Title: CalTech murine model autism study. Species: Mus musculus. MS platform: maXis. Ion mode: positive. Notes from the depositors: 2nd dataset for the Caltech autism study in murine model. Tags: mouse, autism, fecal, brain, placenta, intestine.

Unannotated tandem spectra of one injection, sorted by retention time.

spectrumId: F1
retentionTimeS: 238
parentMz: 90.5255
mz_array: [77.9975, 79.0181, 87.0038, 88.0231]
intensity_array: [36, 13, 71, 100]

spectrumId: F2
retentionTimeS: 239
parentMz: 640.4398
mz_array: [120.0809, 129.1022, 171.1121, 244.1626, 284.1958, 636.9695, 638.2921, 638.3397, 638.8038, 640.4396]
intensity_array: [12, 12, 17, 24, 34, 14, 14, 14, 15, 100]

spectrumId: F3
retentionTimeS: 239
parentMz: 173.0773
mz_array: [88.0131, 109.1020, 128.1104, 132.0022, 132.0992, 141.9822, 143.0836, 149.0034, 149.9785, 173.0774]
intensity_array: [8, 8, 9, 10, 9, 9, 8, 20, 10, 100]

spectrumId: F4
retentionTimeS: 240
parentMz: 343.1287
mz_array: [84.0794, 86.0957, 120.0786, 129.1023, 197.1654, 201.1126, 231.1324, 242.2034, 341.2195, 343.1282]
intensity_array: [10, 9, 26, 11, 10, 11, 11, 9, 13, 100]

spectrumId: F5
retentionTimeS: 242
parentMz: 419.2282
mz_array: [86.0966, 120.0801, 121.0816, 129.1010, 169.1305, 197.1287, 245.1250, 272.1597, 344.1990, 419.2297]
intensity_array: [12, 14, 6, 8, 10, 6, 10, 20, 5, 100]

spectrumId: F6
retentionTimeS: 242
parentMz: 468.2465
mz_array: [86.0963, 106.0485, 120.0823, 129.1022, 314.1341, 331.1589, 336.1696, 344.1862, 462.2453, 468.2516]
intensity_array: [100, 39, 41, 97, 68, 47, 30, 80, 41, 58]

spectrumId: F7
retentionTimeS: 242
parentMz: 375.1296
mz_array: [86.0950, 120.0767, 172.0892, 197.1194, 198.0644, 201.1246, 203.1472, 243.0867, 285.1038, 375.1324]
intensity_array: [20, 13, 17, 10, 9, 14, 10, 49, 15, 100]

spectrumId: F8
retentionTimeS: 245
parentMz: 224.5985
mz_array: [97.8664, 113.9622, 145.0602, 151.0544, 160.0494, 183.1075, 186.0833, 200.9867, 202.0617, 207.2156]
intensity_array: [60, 100, 66, 66, 69, 54, 60, 87, 61, 63]

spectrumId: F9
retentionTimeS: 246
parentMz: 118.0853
mz_array: [98.9739, 100.0743, 118.0861]
intensity_array: [4, 5, 100]

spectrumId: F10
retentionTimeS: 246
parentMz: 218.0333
mz_array: [93.0571, 98.9745, 99.9739, 158.0137, 162.1100, 163.0626, 176.0262, 177.0075, 186.0128, 195.0181]
intensity_array: [39, 79, 37, 53, 37, 49, 57, 100, 47, 81]

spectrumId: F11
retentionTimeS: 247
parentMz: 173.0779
mz_array: [76.0368, 90.9756, 99.0800, 108.9861, 135.0220, 149.0019, 150.0124, 159.1037, 171.1284, 173.0771]
intensity_array: [6, 5, 15, 5, 6, 7, 14, 7, 5, 100]

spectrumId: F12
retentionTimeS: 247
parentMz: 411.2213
mz_array: [90.0515, 129.1017, 136.0764, 150.0590, 157.1340, 301.1710, 329.6863, 341.2349, 409.2316, 411.2188]
intensity_array: [34, 38, 39, 26, 28, 39, 26, 33, 26, 100]

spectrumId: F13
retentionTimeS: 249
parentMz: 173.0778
mz_array: [76.0400, 130.9870, 131.9282, 132.0051, 132.9551, 137.0995, 139.0195, 148.9994, 162.0568, 173.0783]
intensity_array: [19, 11, 23, 23, 25, 18, 15, 17, 11, 100]

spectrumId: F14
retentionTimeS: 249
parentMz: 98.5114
mz_array: [77.9998, 86.0083, 86.8855, 87.0028, 88.0059, 96.0072]
intensity_array: [49, 24, 17, 100, 19, 90]

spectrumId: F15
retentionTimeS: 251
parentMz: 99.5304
mz_array: [79.0196, 87.0036, 96.0055, 97.0096, 97.0269]
intensity_array: [27, 100, 23, 23, 19]

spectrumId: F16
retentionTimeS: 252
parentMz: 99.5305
mz_array: [82.9996, 87.0029, 88.0222, 96.0067]
intensity_array: [79, 100, 59, 97]

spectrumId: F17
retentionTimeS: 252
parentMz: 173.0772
mz_array: [96.8947, 126.9234, 130.9433, 131.9286, 132.9222, 132.9580, 142.9520, 155.1078, 167.0126, 173.0763]
intensity_array: [10, 8, 8, 7, 9, 14, 8, 12, 13, 100]

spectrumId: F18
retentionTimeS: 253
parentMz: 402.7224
mz_array: [86.0943, 129.0987, 219.0814, 327.1311, 344.1991, 344.7040, 358.1931, 401.0125, 401.1882, 402.7202]
intensity_array: [24, 13, 13, 16, 100, 32, 48, 14, 26, 61]

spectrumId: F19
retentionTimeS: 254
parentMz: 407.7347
mz_array: [86.0952, 113.0709, 132.1020, 161.0737, 189.0674, 313.7029, 314.2046, 328.1896, 328.6916, 407.7340]
intensity_array: [27, 58, 26, 66, 49, 100, 42, 32, 16, 43]

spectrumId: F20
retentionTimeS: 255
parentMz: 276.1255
mz_array: [89.0617, 120.0751, 154.1222, 172.1346, 212.1124, 214.1116, 244.0960, 249.8461, 259.0777, 276.1241]
intensity_array: [9, 9, 11, 12, 13, 7, 7, 10, 10, 100]

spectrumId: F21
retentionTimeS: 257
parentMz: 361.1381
mz_array: [120.0823, 199.0853, 200.0962, 227.1196, 255.1094, 273.1225, 274.1309, 283.1027, 301.1107, 361.1415]
intensity_array: [23, 22, 21, 26, 27, 23, 25, 18, 19, 100]

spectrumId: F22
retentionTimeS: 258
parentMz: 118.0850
mz_array: [98.9754, 118.0843]
intensity_array: [22, 100]

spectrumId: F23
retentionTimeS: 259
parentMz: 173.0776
mz_array: [80.0069, 88.9791, 116.0463, 121.0042, 131.9256, 139.0395, 142.9514, 149.9621, 150.0101, 173.0759]
intensity_array: [9, 7, 9, 9, 13, 10, 8, 8, 9, 100]

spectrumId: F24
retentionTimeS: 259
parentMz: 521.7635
mz_array: [86.0936, 129.1028, 215.1389, 227.1751, 411.1583, 498.4932, 503.3054, 507.4991, 520.1367, 521.7621]
intensity_array: [17, 15, 16, 14, 15, 32, 36, 18, 17, 100]

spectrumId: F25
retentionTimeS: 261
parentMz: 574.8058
mz_array: [84.0428, 84.0809, 87.0981, 104.0547, 129.1028, 230.1084, 240.1329, 546.6262, 572.9750, 574.8059]
intensity_array: [11, 16, 11, 13, 19, 18, 16, 13, 11, 100]

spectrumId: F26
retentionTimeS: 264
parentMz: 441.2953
mz_array: [86.0957, 129.1027, 131.1158, 147.1150, 171.1077, 213.0863, 242.1478, 244.1660, 284.1940, 441.2936]
intensity_array: [70, 17, 16, 19, 13, 13, 12, 35, 18, 100]

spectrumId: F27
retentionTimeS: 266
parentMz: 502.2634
mz_array: [86.0587, 86.0938, 104.0503, 120.0802, 129.1036, 187.0690, 209.0938, 226.1189, 443.6811, 502.2679]
intensity_array: [37, 41, 27, 31, 41, 30, 34, 36, 32, 100]

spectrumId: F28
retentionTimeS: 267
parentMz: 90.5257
mz_array: [79.0173, 82.9940, 87.0014, 88.0238]
intensity_array: [25, 8, 10, 100]

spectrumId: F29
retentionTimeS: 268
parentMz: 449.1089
mz_array: [86.0981, 123.0464, 179.0311, 227.0721, 255.0643, 271.0544, 273.0753, 274.0771, 447.2063, 449.1111]
intensity_array: [6, 8, 16, 5, 11, 7, 100, 21, 7, 12]

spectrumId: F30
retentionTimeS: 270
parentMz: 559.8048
mz_array: [120.0785, 143.1179, 183.1499, 197.1317, 272.1596, 506.5143, 506.7591, 522.2853, 522.7902, 559.8082]
intensity_array: [19, 13, 14, 13, 50, 17, 17, 20, 16, 100]
